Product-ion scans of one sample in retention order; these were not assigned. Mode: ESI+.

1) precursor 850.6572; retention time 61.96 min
184.084, 1000
791.682, 301
667.532, 137
752.436, 77
832.594, 72
564.513, 68
709.729, 61
509.308, 38
339.121, 36
668.662, 29
708.768, 25
481.480, 24
578.168, 21
823.385, 21
494.439, 19
490.488, 18
792.760, 18
831.794, 16
184.883, 15
819.903, 15
565.583, 12
570.636, 12
284.034, 12
642.604, 11
643.461, 11

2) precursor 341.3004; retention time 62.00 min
285.223, 1000
267.240, 575
95.117, 229
109.085, 184
249.256, 136
137.096, 128
265.228, 128
123.125, 108
151.145, 82
323.291, 70
165.133, 51
247.282, 47
103.119, 39
193.231, 35
266.240, 33
135.048, 26
177.144, 25
215.048, 24

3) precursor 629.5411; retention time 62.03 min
313.248, 1000
629.539, 581
201.161, 223
387.284, 218
215.176, 209
295.238, 168
95.084, 144
173.130, 116
131.084, 115
109.100, 113
121.100, 106
159.114, 105
133.099, 98
119.084, 96
203.177, 89
145.099, 88
331.258, 85
187.145, 82
135.115, 80
189.161, 79
175.146, 76
161.130, 75
287.233, 71
105.068, 71
123.115, 68
147.115, 66
229.192, 65
213.160, 60
97.100, 58
91.053, 51
117.068, 50
93.069, 49
199.145, 49
342.303, 48
149.130, 47
107.084, 47

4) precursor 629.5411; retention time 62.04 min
342.341, 1000
611.641, 769
343.237, 575
377.232, 502
341.397, 497
387.363, 408
573.575, 375
313.331, 277
537.659, 243
270.307, 241
389.337, 212
295.235, 172
555.619, 141
291.175, 130
537.031, 98
215.262, 91
339.313, 91
288.260, 85
559.557, 82
347.420, 81
269.320, 76
289.306, 74
453.496, 73
247.066, 72
517.396, 71
317.274, 69
331.332, 68
214.117, 64
261.222, 61
409.342, 60
273.302, 59
271.258, 57
299.125, 55
325.295, 51
361.234, 50
137.070, 50

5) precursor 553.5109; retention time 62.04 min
311.254, 1000
219.208, 506
95.084, 461
97.100, 390
237.218, 317
109.100, 280
149.131, 259
135.114, 237
497.263, 224
137.130, 185
123.116, 158
378.725, 146
302.096, 140
292.930, 139
339.072, 138
239.945, 134
524.542, 133
154.140, 132
508.051, 131
162.877, 121
291.954, 119
160.878, 116

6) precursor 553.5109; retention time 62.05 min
497.349, 1000
535.687, 420
496.263, 220
536.455, 166
415.185, 161
297.162, 90
538.187, 82
495.550, 66
177.178, 64
489.431, 53
221.167, 50
273.045, 44
268.208, 41
213.024, 34
333.247, 29
311.316, 25

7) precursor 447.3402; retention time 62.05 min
149.021, 1000
349.361, 658
185.970, 52
184.069, 52
123.116, 49
109.100, 47
245.260, 46
319.762, 38
285.986, 35

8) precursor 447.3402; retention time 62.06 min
349.367, 1000
293.353, 234
373.422, 104
184.160, 86
294.248, 75
389.085, 44

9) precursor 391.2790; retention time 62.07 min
149.074, 1000
187.159, 754
292.358, 662
147.174, 570
331.268, 511
205.184, 484
163.000, 430
159.104, 426
279.316, 409
151.172, 215
137.082, 210
299.219, 166
134.975, 157
153.086, 155

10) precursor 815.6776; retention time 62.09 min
184.026, 1000
797.801, 253
185.014, 214
756.635, 75
186.084, 42
630.664, 19
795.806, 10

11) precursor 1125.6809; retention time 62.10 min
1011.597, 1000
955.531, 812
1067.686, 453
899.456, 346
1068.605, 71
956.609, 26
1012.495, 22
595.819, 20
958.158, 19
1070.578, 17
748.946, 17
1108.185, 17
521.171, 16
776.791, 14
847.116, 12
843.507, 11
1107.180, 10
1098.911, 10
787.478, 10

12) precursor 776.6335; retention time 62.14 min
184.023, 1000
185.010, 312
186.016, 113
635.735, 22
511.494, 20

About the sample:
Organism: Homo sapiens
Mass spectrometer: LTQ Orbitrap Velos
This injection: strain: Calu-3; extract: MPLEx chloroform/methanol, organic phase (lipids); treatment: mock infection; method: lipidomics LC-MS/MS, positive mode, C18 column, LTQ Orbitrap Velos; material: cultured lung cells, lipid extract; time: 12 h
Data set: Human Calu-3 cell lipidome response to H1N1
